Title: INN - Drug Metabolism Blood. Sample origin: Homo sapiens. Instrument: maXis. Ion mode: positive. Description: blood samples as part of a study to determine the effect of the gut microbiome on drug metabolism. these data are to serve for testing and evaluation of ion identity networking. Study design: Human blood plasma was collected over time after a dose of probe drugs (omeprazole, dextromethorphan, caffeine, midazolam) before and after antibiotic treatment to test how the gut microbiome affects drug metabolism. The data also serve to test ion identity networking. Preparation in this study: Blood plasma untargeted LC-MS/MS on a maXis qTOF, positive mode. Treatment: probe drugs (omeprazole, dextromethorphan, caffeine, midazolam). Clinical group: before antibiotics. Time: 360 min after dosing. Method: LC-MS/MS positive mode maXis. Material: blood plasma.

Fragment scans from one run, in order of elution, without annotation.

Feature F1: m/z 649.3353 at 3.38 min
```
	89.049 | 5
	94.005 | 4
	156.100 | 27
	173.127 | 11
	219.096 | 4
	219.135 | 100
	220.141 | 9
	292.171 | 5
	295.088 | 5
	328.969 | 4
	335.140 | 4
	377.176 | 5
	440.852 | 4
	449.258 | 4
	473.335 | 5
	475.127 | 4
	605.286 | 5
	605.349 | 7
	606.332 | 6
	613.298 | 7
	635.884 | 4
	649.334 | 16
```

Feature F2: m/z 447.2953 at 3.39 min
```
	81.067 | 10
	133.065 | 8
	133.102 | 10
	141.017 | 11
	159.026 | 9
	172.924 | 9
	185.134 | 9
	189.160 | 8
	209.132 | 12
	227.147 | 15
	257.191 | 13
	312.966 | 8
	318.055 | 9
	319.244 | 13
	332.228 | 11
	337.255 | 27
	341.060 | 9
	345.177 | 8
	389.046 | 8
	412.282 | 100
	443.138 | 10
	447.294 | 62
```

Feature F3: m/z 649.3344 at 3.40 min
```
	136.123 | 3
	156.103 | 12
	219.134 | 100
	220.137 | 6
	292.166 | 4
	299.129 | 5
	396.205 | 4
	470.289 | 3
	472.304 | 5
	475.337 | 5
	522.936 | 4
	560.976 | 3
	587.988 | 3
	605.350 | 4
	606.343 | 4
	646.315 | 5
	647.248 | 3
	649.336 | 22
```

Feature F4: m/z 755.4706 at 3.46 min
```
	221.007 | 7
	267.065 | 7
	274.088 | 8
	322.863 | 7
	326.967 | 5
	385.279 | 10
	386.843 | 5
	411.756 | 7
	454.193 | 7
	478.891 | 7
	479.181 | 7
	481.419 | 7
	557.073 | 5
	557.273 | 8
	585.278 | 9
	647.178 | 7
	667.260 | 11
	676.188 | 7
	680.628 | 10
	718.124 | 10
	723.879 | 11
	755.471 | 100
```

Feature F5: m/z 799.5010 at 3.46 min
```
	225.914 | 13
	226.159 | 10
	260.954 | 10
	274.086 | 10
	288.942 | 10
	294.062 | 8
	324.184 | 12
	325.184 | 8
	331.041 | 9
	361.230 | 8
	376.927 | 8
	397.159 | 8
	425.065 | 7
	432.325 | 10
	436.823 | 9
	473.245 | 9
	587.249 | 11
	625.227 | 8
	651.217 | 10
	743.677 | 10
	787.156 | 9
	799.511 | 100
```

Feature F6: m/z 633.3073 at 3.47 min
```
	87.078 | 12
	199.021 | 11
	254.143 | 13
	281.249 | 26
	282.267 | 10
	331.144 | 11
	332.117 | 11
	381.315 | 20
	383.319 | 11
	400.328 | 29
	401.323 | 22
	429.167 | 11
	439.354 | 14
	454.323 | 10
	457.280 | 69
	547.162 | 12
	558.387 | 10
	567.045 | 13
	592.213 | 13
	594.354 | 10
	630.272 | 12
	633.315 | 100
```

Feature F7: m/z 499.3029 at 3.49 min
```
	126.018 | 8
	147.102 | 9
	153.113 | 8
	164.922 | 11
	194.893 | 10
	215.179 | 9
	269.193 | 9
	313.219 | 9
	332.905 | 10
	335.192 | 13
	381.092 | 9
	397.927 | 8
	415.163 | 17
	423.126 | 8
	441.191 | 9
	462.152 | 10
	464.275 | 23
	465.275 | 12
	472.169 | 9
	497.247 | 11
	497.274 | 11
	499.299 | 100
```

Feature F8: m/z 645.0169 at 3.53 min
```
	219.134 | 100
	256.868 | 39
	263.085 | 45
	276.979 | 52
	302.066 | 46
	377.104 | 45
	390.956 | 64
	395.238 | 73
	418.053 | 64
	466.981 | 58
	478.834 | 39
	488.192 | 58
	498.797 | 66
	515.964 | 60
	519.254 | 40
	537.103 | 42
	538.130 | 42
	581.072 | 48
	585.887 | 40
	586.164 | 64
	630.202 | 45
	645.024 | 81
```

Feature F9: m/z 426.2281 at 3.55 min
```
	119.086 | 7
	124.039 | 100
	125.041 | 8
	126.016 | 10
	152.087 | 10
	178.118 | 11
	189.090 | 8
	197.131 | 16
	239.180 | 9
	257.165 | 7
	267.151 | 5
	273.232 | 8
	282.242 | 12
	285.183 | 15
	286.198 | 7
	308.995 | 16
	312.710 | 7
	341.140 | 11
	349.169 | 5
	391.245 | 10
	397.036 | 6
	426.223 | 19
```

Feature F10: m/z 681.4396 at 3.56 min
```
	126.021 | 9
	163.206 | 13
	231.114 | 14
	249.254 | 8
	264.201 | 8
	286.214 | 9
	299.136 | 20
	302.996 | 9
	327.282 | 16
	367.179 | 9
	371.136 | 9
	429.157 | 24
	465.186 | 11
	478.389 | 9
	591.067 | 10
	601.182 | 9
	619.371 | 11
	625.303 | 11
	637.331 | 8
	648.276 | 12
	665.275 | 8
	681.438 | 100
```

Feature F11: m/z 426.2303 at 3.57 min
```
	95.045 | 6
	95.085 | 7
	99.079 | 8
	123.051 | 9
	124.037 | 100
	126.044 | 7
	161.115 | 7
	180.927 | 6
	234.051 | 8
	244.140 | 7
	282.970 | 8
	283.053 | 5
	285.183 | 8
	333.247 | 8
	344.154 | 6
	344.220 | 7
	383.115 | 8
	390.196 | 6
	396.143 | 10
	404.218 | 13
	426.232 | 30
```

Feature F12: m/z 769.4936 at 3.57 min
```
	223.131 | 16
	253.179 | 9
	271.123 | 13
	278.898 | 15
	361.135 | 17
	367.121 | 9
	372.870 | 10
	396.935 | 9
	416.872 | 9
	443.098 | 11
	452.112 | 11
	453.803 | 12
	469.022 | 10
	477.040 | 9
	557.222 | 11
	615.972 | 8
	645.268 | 10
	661.857 | 14
	672.989 | 10
	748.126 | 9
	763.382 | 13
	769.493 | 100
```

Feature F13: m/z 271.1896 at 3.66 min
```
	80.944 | 10
	93.072 | 12
	195.143 | 7
	196.144 | 7
	210.923 | 14
	232.074 | 11
	237.185 | 5
	253.186 | 5
	255.165 | 7
	255.231 | 5
	271.189 | 100
```

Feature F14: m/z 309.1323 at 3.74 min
```
	131.997 | 8
	249.190 | 9
	307.191 | 19
	309.135 | 100
```

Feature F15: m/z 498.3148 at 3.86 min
```
	87.045 | 8
	103.072 | 9
	173.127 | 9
	201.167 | 13
	220.156 | 9
	238.912 | 8
	283.240 | 15
	284.253 | 8
	301.254 | 24
	302.251 | 9
	315.153 | 9
	322.895 | 9
	352.329 | 8
	393.058 | 9
	407.164 | 12
	410.132 | 9
	418.184 | 9
	430.871 | 9
	496.188 | 8
	496.255 | 9
	496.288 | 9
	498.312 | 100
```

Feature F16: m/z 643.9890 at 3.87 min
```
	99.986 | 100
	194.940 | 73
	230.014 | 77
	291.958 | 85
	324.889 | 54
	340.216 | 62
	351.869 | 58
	368.913 | 67
	373.196 | 67
	383.274 | 71
	411.337 | 62
	421.022 | 62
	454.288 | 90
	465.311 | 67
	482.154 | 52
	537.067 | 52
	540.711 | 60
	546.832 | 50
	605.181 | 54
	608.150 | 60
	608.876 | 69
	622.042 | 73
```

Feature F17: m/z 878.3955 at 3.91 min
```
	308.127 | 100
	309.130 | 18
	326.137 | 14
	593.268 | 31
	594.259 | 8
```

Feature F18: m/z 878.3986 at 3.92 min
```
	308.127 | 100
	309.133 | 11
	310.134 | 3
	326.138 | 12
	593.265 | 30
	594.262 | 13
```

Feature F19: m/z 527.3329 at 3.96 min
```
	80.947 | 12
	87.079 | 10
	103.073 | 10
	131.105 | 9
	133.084 | 14
	199.097 | 11
	212.981 | 9
	213.143 | 15
	215.063 | 10
	299.145 | 10
	317.075 | 10
	323.226 | 12
	341.107 | 11
	348.303 | 15
	399.176 | 13
	406.310 | 16
	436.053 | 13
	448.308 | 10
	481.388 | 10
	504.967 | 11
	525.286 | 11
	527.329 | 100
```

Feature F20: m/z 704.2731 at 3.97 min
```
	180.088 | 9
	242.038 | 8
	287.148 | 15
	299.141 | 47
	300.147 | 16
	373.220 | 10
	375.059 | 9
	399.847 | 8
	406.143 | 15
	418.061 | 9
	418.145 | 42
	419.156 | 25
	469.717 | 11
	476.923 | 10
	496.086 | 13
	498.955 | 11
	563.200 | 9
	644.010 | 100
	645.026 | 31
	655.956 | 10
	657.065 | 12
	704.281 | 15
```

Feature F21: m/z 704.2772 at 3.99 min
```
	151.153 | 7
	198.134 | 8
	299.148 | 27
	300.149 | 13
	375.148 | 6
	406.139 | 13
	409.297 | 6
	418.142 | 46
	419.149 | 23
	444.333 | 6
	455.121 | 6
	523.242 | 10
	533.120 | 6
	564.061 | 6
	588.972 | 6
	621.879 | 6
	644.011 | 100
	645.005 | 10
	646.006 | 10
	656.030 | 6
	663.156 | 6
	704.280 | 8
```

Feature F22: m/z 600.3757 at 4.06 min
```
	82.026 | 11
	89.059 | 10
	101.055 | 16
	105.088 | 11
	187.115 | 10
	299.154 | 11
	301.115 | 11
	301.181 | 10
	307.223 | 13
	320.186 | 11
	331.122 | 9
	393.291 | 13
	426.148 | 11
	485.133 | 10
	537.735 | 11
	548.186 | 9
	571.372 | 10
	573.146 | 9
	583.027 | 9
	597.354 | 11
	597.851 | 12
	600.373 | 100
```

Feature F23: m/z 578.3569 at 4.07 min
```
	108.983 | 10
	133.086 | 14
	143.110 | 13
	144.101 | 14
	171.120 | 14
	177.105 | 10
	189.118 | 11
	191.127 | 10
	226.922 | 16
	279.183 | 10
	302.945 | 12
	309.190 | 10
	321.117 | 11
	355.003 | 11
	365.314 | 11
	412.963 | 11
	432.243 | 11
	442.040 | 13
	462.246 | 10
	476.154 | 13
	556.305 | 15
	578.364 | 100
```

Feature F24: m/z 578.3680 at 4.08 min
```
	89.056 | 14
	116.085 | 11
	133.073 | 12
	164.922 | 12
	166.089 | 15
	202.118 | 12
	209.136 | 13
	283.104 | 11
	341.157 | 12
	349.899 | 9
	361.974 | 10
	385.171 | 9
	404.947 | 14
	421.907 | 13
	422.999 | 9
	429.767 | 9
	493.181 | 9
	495.101 | 10
	503.284 | 9
	535.322 | 12
	576.378 | 11
	578.362 | 100
```

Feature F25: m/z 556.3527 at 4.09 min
```
	89.059 | 19
	175.095 | 15
	180.105 | 10
	191.127 | 16
	193.142 | 12
	212.154 | 15
	237.150 | 12
	254.217 | 11
	261.085 | 8
	287.267 | 12
	375.155 | 10
	395.258 | 8
	413.761 | 13
	468.813 | 11
	477.230 | 9
	485.704 | 18
	495.215 | 8
	522.154 | 11
	530.989 | 10
	533.004 | 10
	545.029 | 8
	556.346 | 100
```

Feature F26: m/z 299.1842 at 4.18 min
```
	127.072 | 16
	131.082 | 12
	151.106 | 8
	189.100 | 11
	253.165 | 8
	253.262 | 8
	292.179 | 7
	297.146 | 7
	299.182 | 100
```

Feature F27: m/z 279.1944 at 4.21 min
```
	136.934 | 10
	153.088 | 6
	197.964 | 7
	246.983 | 8
	248.078 | 10
	261.112 | 4
	279.194 | 100
```

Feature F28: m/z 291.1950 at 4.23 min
```
	175.193 | 8
	229.194 | 11
	230.930 | 5
	247.167 | 9
	252.973 | 9
	265.142 | 7
	289.124 | 10
	291.191 | 100
```

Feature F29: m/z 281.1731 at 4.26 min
```
	124.118 | 7
	134.065 | 8
	135.046 | 7
	172.081 | 11
	173.095 | 8
	198.236 | 7
	213.045 | 11
	223.132 | 31
	238.943 | 16
	240.268 | 11
	245.234 | 6
	263.201 | 6
	265.150 | 14
	265.819 | 10
	277.095 | 9
	281.172 | 100
```

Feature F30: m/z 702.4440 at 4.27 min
```
	89.059 | 6
	99.982 | 7
	177.121 | 10
	194.882 | 8
	283.110 | 6
	344.940 | 6
	373.912 | 7
	392.303 | 6
	394.055 | 7
	400.918 | 7
	507.290 | 6
	519.002 | 9
	584.955 | 6
	640.955 | 6
	644.009 | 33
	645.010 | 14
	646.004 | 7
	660.975 | 7
	681.305 | 6
	683.447 | 7
	699.424 | 8
	702.447 | 100
```

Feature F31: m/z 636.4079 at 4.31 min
```
	103.073 | 100
	164.913 | 48
	173.155 | 39
	177.112 | 49
	189.148 | 41
	223.140 | 56
	286.980 | 39
	339.285 | 38
	368.268 | 51
	481.880 | 44
	487.049 | 55
	503.317 | 46
	505.330 | 37
	520.818 | 48
	528.958 | 45
	542.354 | 51
	558.313 | 52
	568.827 | 37
	574.853 | 37
	595.076 | 39
	597.067 | 38
	599.094 | 38
```

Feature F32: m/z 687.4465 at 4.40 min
```
	89.056 | 12
	204.082 | 10
	216.921 | 12
	270.829 | 12
	278.846 | 10
	293.208 | 22
	413.177 | 9
	417.266 | 11
	419.282 | 9
	421.358 | 17
	491.777 | 10
	510.285 | 10
	556.387 | 11
	609.361 | 12
	617.824 | 11
	629.050 | 11
	629.192 | 10
	636.161 | 18
	643.910 | 11
	645.038 | 9
	677.919 | 13
	687.444 | 100
```

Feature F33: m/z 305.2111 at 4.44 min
```
	83.085 | 6
	162.920 | 2
	189.166 | 6
	237.917 | 5
	257.092 | 5
	262.893 | 3
	275.135 | 6
	279.892 | 3
	303.131 | 5
	305.210 | 100
```

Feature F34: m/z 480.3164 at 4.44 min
```
	85.026 | 10
	113.965 | 15
	165.112 | 8
	175.110 | 10
	216.064 | 18
	263.157 | 10
	263.244 | 13
	285.181 | 8
	318.946 | 10
	333.206 | 10
	339.289 | 100
	340.290 | 37
	343.243 | 8
	347.301 | 15
	361.199 | 8
	401.310 | 13
	422.851 | 8
	440.124 | 8
	441.036 | 8
	462.270 | 12
	477.319 | 16
	478.310 | 10
```

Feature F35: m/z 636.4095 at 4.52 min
```
	103.077 | 12
	133.084 | 11
	151.075 | 8
	164.915 | 7
	179.117 | 16
	181.016 | 14
	189.148 | 8
	235.130 | 10
	311.189 | 9
	337.150 | 10
	339.046 | 12
	353.074 | 8
	381.256 | 8
	442.275 | 7
	455.839 | 14
	467.715 | 8
	473.206 | 10
	581.389 | 9
	593.430 | 15
	594.028 | 8
	633.413 | 10
	636.403 | 100
```

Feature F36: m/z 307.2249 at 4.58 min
```
	95.086 | 9
	97.098 | 6
	138.058 | 7
	155.107 | 5
	158.965 | 6
	248.799 | 8
	259.863 | 10
	261.142 | 5
	273.209 | 5
	279.888 | 11
	299.156 | 6
	307.228 | 100
```

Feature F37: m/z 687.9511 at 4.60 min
```
	87.040 | 72
	88.046 | 68
	115.111 | 62
	133.080 | 70
	145.119 | 85
	189.109 | 57
	218.145 | 100
	299.929 | 98
	372.798 | 51
	421.303 | 55
	449.170 | 55
	449.272 | 51
	595.051 | 66
	616.090 | 47
	628.285 | 45
	650.366 | 47
	650.920 | 51
	651.216 | 62
	665.752 | 66
	666.969 | 55
	685.420 | 77
	685.957 | 96
```

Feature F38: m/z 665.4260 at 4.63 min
```
	101.097 | 10
	147.098 | 11
	203.053 | 10
	226.954 | 10
	256.213 | 10
	277.173 | 12
	277.212 | 12
	278.896 | 8
	297.179 | 10
	315.140 | 11
	319.231 | 15
	391.238 | 10
	415.251 | 10
	497.334 | 11
	599.163 | 10
	604.021 | 9
	621.332 | 16
	626.980 | 9
	644.368 | 11
	662.072 | 11
	662.425 | 13
	665.426 | 100
```

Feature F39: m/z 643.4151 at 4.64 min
```
	101.094 | 6
	129.096 | 13
	159.135 | 9
	199.099 | 6
	253.214 | 7
	256.182 | 6
	288.850 | 6
	294.908 | 6
	333.048 | 6
	371.013 | 7
	435.867 | 11
	508.677 | 7
	522.961 | 7
	529.225 | 7
	564.007 | 7
	581.375 | 9
	626.422 | 8
	633.198 | 6
	635.396 | 6
	641.043 | 7
	641.149 | 6
	643.413 | 100
```

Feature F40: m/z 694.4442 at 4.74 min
```
	161.122 | 14
	165.089 | 14
	171.099 | 18
	180.106 | 19
	222.132 | 19
	233.147 | 20
	238.940 | 13
	258.157 | 14
	276.029 | 13
	288.924 | 15
	300.709 | 18
	337.303 | 14
	493.048 | 17
	517.294 | 27
	518.162 | 21
	538.150 | 16
	548.151 | 15
	590.038 | 13
	593.293 | 15
	691.975 | 38
	692.451 | 26
	694.443 | 100
```

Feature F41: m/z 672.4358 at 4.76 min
```
	101.059 | 16
	147.106 | 13
	199.027 | 11
	299.243 | 13
	310.211 | 13
	311.083 | 12
	332.800 | 21
	333.198 | 11
	344.231 | 13
	357.239 | 17
	417.013 | 13
	458.987 | 13
	463.934 | 18
	495.120 | 14
	505.331 | 11
	510.485 | 13
	521.290 | 12
	523.105 | 11
	554.796 | 15
	584.626 | 11
	591.403 | 13
	672.434 | 100
```

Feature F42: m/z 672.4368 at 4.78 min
```
	83.021 | 12
	89.060 | 16
	141.051 | 12
	193.145 | 11
	231.092 | 11
	311.290 | 11
	455.015 | 10
	465.161 | 9
	469.306 | 13
	526.486 | 10
	534.158 | 13
	547.019 | 13
	559.101 | 11
	567.240 | 9
	607.705 | 11
	609.104 | 8
	626.129 | 10
	669.407 | 12
	669.943 | 10
	670.299 | 8
	670.934 | 12
	672.440 | 100
```

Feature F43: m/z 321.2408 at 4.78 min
```
	110.969 | 5
	151.068 | 5
	163.173 | 4
	217.112 | 8
	217.146 | 4
	259.244 | 6
	261.149 | 5
	269.166 | 7
	273.094 | 8
	278.223 | 7
	301.168 | 7
	305.298 | 8
	318.386 | 4
	319.217 | 10
	321.237 | 100
```

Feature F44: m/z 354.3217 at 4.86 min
```
	97.992 | 7
	117.064 | 8
	129.072 | 14
	130.070 | 9
	131.091 | 15
	132.086 | 6
	153.101 | 8
	177.011 | 8
	209.192 | 11
	223.175 | 8
	253.128 | 6
	281.098 | 7
	295.283 | 8
	303.269 | 7
	309.177 | 8
	311.275 | 8
	313.297 | 8
	315.179 | 6
	319.256 | 11
	331.302 | 100
	332.304 | 6
	354.319 | 21
```

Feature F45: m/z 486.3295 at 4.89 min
```
	95.087 | 80
	109.103 | 76
	125.100 | 72
	173.132 | 74
	184.898 | 93
	186.123 | 85
	223.173 | 80
	289.214 | 65
	291.235 | 96
	293.242 | 76
	310.265 | 78
	321.271 | 70
	331.265 | 67
	378.176 | 72
	427.221 | 91
	429.346 | 78
	440.345 | 74
	443.194 | 93
	447.340 | 100
	465.254 | 67
	467.375 | 70
	483.345 | 91
```

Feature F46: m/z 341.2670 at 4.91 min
```
	80.941 | 8
	83.086 | 14
	107.083 | 12
	131.085 | 6
	167.041 | 9
	190.130 | 8
	210.097 | 8
	240.236 | 6
	272.157 | 14
	281.242 | 6
	283.142 | 5
	287.127 | 9
	297.960 | 11
	298.272 | 16
	312.800 | 7
	313.151 | 7
	321.130 | 8
	341.267 | 100
```

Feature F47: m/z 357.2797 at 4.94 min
```
	93.067 | 12
	97.012 | 10
	97.067 | 12
	119.073 | 14
	120.085 | 16
	139.113 | 24
	203.180 | 10
	229.193 | 12
	255.171 | 12
	256.889 | 12
	263.193 | 13
	270.057 | 17
	287.217 | 12
	294.265 | 9
	296.281 | 11
	315.139 | 17
	318.152 | 12
	332.324 | 11
	333.294 | 10
	339.326 | 15
	355.284 | 60
	357.279 | 100
```

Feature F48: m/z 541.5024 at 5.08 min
```
	125.096 | 10
	147.097 | 10
	161.129 | 11
	197.068 | 11
	212.212 | 11
	235.238 | 9
	244.911 | 9
	256.087 | 9
	258.074 | 10
	276.114 | 9
	279.231 | 10
	280.238 | 10
	322.012 | 13
	425.302 | 14
	431.922 | 11
	449.231 | 9
	483.066 | 9
	501.258 | 9
	507.316 | 17
	523.491 | 14
	539.383 | 31
	541.502 | 100
```

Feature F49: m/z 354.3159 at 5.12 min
```
	99.062 | 9
	101.038 | 24
	107.048 | 11
	111.117 | 10
	131.090 | 29
	147.084 | 22
	149.102 | 12
	157.108 | 11
	180.919 | 9
	189.140 | 10
	197.178 | 9
	252.970 | 12
	293.195 | 9
	311.269 | 15
	313.296 | 36
	314.291 | 11
	331.304 | 100
	332.308 | 15
	333.307 | 13
	338.341 | 14
	349.311 | 15
	354.317 | 67
```

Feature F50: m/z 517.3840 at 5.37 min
```
	112.965 | 14
	137.127 | 13
	181.129 | 12
	181.161 | 25
	199.164 | 18
	200.177 | 17
	223.182 | 12
	369.279 | 22
	372.114 | 12
	377.255 | 13
	391.353 | 16
	403.283 | 14
	420.334 | 12
	465.364 | 14
	466.366 | 14
	499.339 | 14
	501.390 | 80
	502.397 | 14
	502.425 | 14
	504.413 | 13
	515.373 | 100
	517.382 | 60
```

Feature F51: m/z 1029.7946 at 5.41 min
```
	491.371 | 18
	492.380 | 3
	559.402 | 6
	561.413 | 100
	562.417 | 38
	563.427 | 16
	564.415 | 4
	565.379 | 4
	583.395 | 7
	584.402 | 4
```

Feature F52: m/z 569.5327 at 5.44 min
```
	133.083 | 4
	137.122 | 4
	169.120 | 4
	175.154 | 3
	279.233 | 5
	282.281 | 10
	283.222 | 4
	284.295 | 4
	385.362 | 3
	391.361 | 4
	393.368 | 3
	517.393 | 3
	527.299 | 6
	535.329 | 10
	549.449 | 5
	552.521 | 5
	553.513 | 5
	566.439 | 6
	566.572 | 4
	567.344 | 4
	567.407 | 9
	569.534 | 100
```

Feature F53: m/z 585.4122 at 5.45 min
```
	89.059 | 7
	235.205 | 7
	252.995 | 7
	266.175 | 6
	295.211 | 7
	299.148 | 9
	307.184 | 6
	320.245 | 6
	327.238 | 8
	361.232 | 100
	362.238 | 8
	376.187 | 8
	437.426 | 6
	504.327 | 7
	549.450 | 8
	565.389 | 12
	567.458 | 10
	570.136 | 6
	581.799 | 6
	583.255 | 9
	583.410 | 11
	585.415 | 80
```

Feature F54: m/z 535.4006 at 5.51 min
```
	111.118 | 11
	117.069 | 14
	125.093 | 13
	171.117 | 14
	185.013 | 12
	192.145 | 12
	198.239 | 11
	205.159 | 18
	242.207 | 14
	255.157 | 84
	256.160 | 24
	277.221 | 34
	363.175 | 14
	461.377 | 14
	475.165 | 12
	496.353 | 13
	501.380 | 12
	503.409 | 12
	504.406 | 17
	532.431 | 12
	533.401 | 33
	535.397 | 100
```

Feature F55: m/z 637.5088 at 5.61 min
```
	298.148 | 7
	353.203 | 8
	353.239 | 13
	355.248 | 8
	357.237 | 7
	378.151 | 7
	383.261 | 7
	393.314 | 7
	412.206 | 8
	417.369 | 8
	442.187 | 7
	445.373 | 7
	462.769 | 8
	471.344 | 15
	558.338 | 7
	598.378 | 13
	607.390 | 11
	618.348 | 8
	634.484 | 21
	635.426 | 23
	635.473 | 30
	637.503 | 100
```

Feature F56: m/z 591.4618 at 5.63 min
```
	139.111 | 14
	189.110 | 12
	223.169 | 13
	263.238 | 12
	279.232 | 13
	295.227 | 10
	311.229 | 12
	337.237 | 11
	339.251 | 33
	403.351 | 11
	429.374 | 11
	435.353 | 10
	445.367 | 11
	449.370 | 11
	511.450 | 13
	555.406 | 11
	575.458 | 35
	576.464 | 14
	588.551 | 35
	589.447 | 86
	589.554 | 19
	591.458 | 100
```

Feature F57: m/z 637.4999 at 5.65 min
```
	147.109 | 7
	162.915 | 9
	198.018 | 5
	205.875 | 8
	328.125 | 5
	330.166 | 5
	339.046 | 5
	356.030 | 5
	362.153 | 5
	363.184 | 5
	474.347 | 5
	486.365 | 6
	519.292 | 5
	566.403 | 5
	606.265 | 7
	616.489 | 5
	623.432 | 5
	634.470 | 15
	635.412 | 5
	635.451 | 9
	635.500 | 36
	637.496 | 100
```

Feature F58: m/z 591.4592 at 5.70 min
```
	123.117 | 6
	163.148 | 5
	279.233 | 15
	295.228 | 5
	297.247 | 5
	311.219 | 8
	312.224 | 5
	339.254 | 24
	340.249 | 7
	391.362 | 11
	403.363 | 16
	404.360 | 6
	405.368 | 6
	435.362 | 7
	557.457 | 10
	559.471 | 21
	575.467 | 20
	576.470 | 6
	577.479 | 21
	588.541 | 7
	589.444 | 16
	591.460 | 100
```

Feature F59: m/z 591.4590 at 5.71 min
```
	97.100 | 5
	125.097 | 5
	137.133 | 5
	139.111 | 7
	189.163 | 5
	245.225 | 8
	279.233 | 6
	295.226 | 6
	311.220 | 8
	339.251 | 34
	391.357 | 11
	435.377 | 5
	557.462 | 9
	559.466 | 9
	575.468 | 22
	576.476 | 5
	577.488 | 11
	578.500 | 6
	588.554 | 14
	589.442 | 11
	589.560 | 6
	591.459 | 100
```

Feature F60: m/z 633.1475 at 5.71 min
```
	289.146 | 3
	343.098 | 3
	355.079 | 4
	357.066 | 3
	371.101 | 8
	372.109 | 6
	373.100 | 6
	373.137 | 3
	374.097 | 3
	431.090 | 6
	552.345 | 3
	591.305 | 3
	593.427 | 3
	595.422 | 3
	615.458 | 2
	618.360 | 3
	630.072 | 5
	630.403 | 5
	630.492 | 3
	630.741 | 3
	631.457 | 8
	633.151 | 100
```

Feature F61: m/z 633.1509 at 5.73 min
```
	224.074 | 4
	225.065 | 3
	235.136 | 3
	239.172 | 3
	281.260 | 3
	283.055 | 2
	299.073 | 4
	355.071 | 4
	356.075 | 5
	357.073 | 10
	371.112 | 3
	372.110 | 5
	373.102 | 5
	377.106 | 3
	390.124 | 4
	395.239 | 3
	474.359 | 3
	599.465 | 2
	611.097 | 3
	630.098 | 3
	631.454 | 7
	633.151 | 100
```

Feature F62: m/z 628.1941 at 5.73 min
```
	155.116 | 11
	223.064 | 70
	224.062 | 12
	267.000 | 22
	281.051 | 19
	285.008 | 13
	297.087 | 18
	298.087 | 14
	299.060 | 26
	307.187 | 12
	331.105 | 47
	355.072 | 82
	356.079 | 40
	357.069 | 17
	371.102 | 100
	372.095 | 12
	373.110 | 18
	395.207 | 11
	417.046 | 10
	429.091 | 17
	430.094 | 16
	445.121 | 31
```

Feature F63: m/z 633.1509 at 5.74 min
```
	209.031 | 3
	329.237 | 4
	331.103 | 11
	332.101 | 9
	337.159 | 4
	355.069 | 6
	357.069 | 5
	358.070 | 3
	371.103 | 5
	372.098 | 6
	373.106 | 5
	502.010 | 4
	613.439 | 4
	615.403 | 5
	615.450 | 6
	617.469 | 3
	630.232 | 6
	630.415 | 10
	631.239 | 5
	631.364 | 4
	631.447 | 9
	633.152 | 100
```
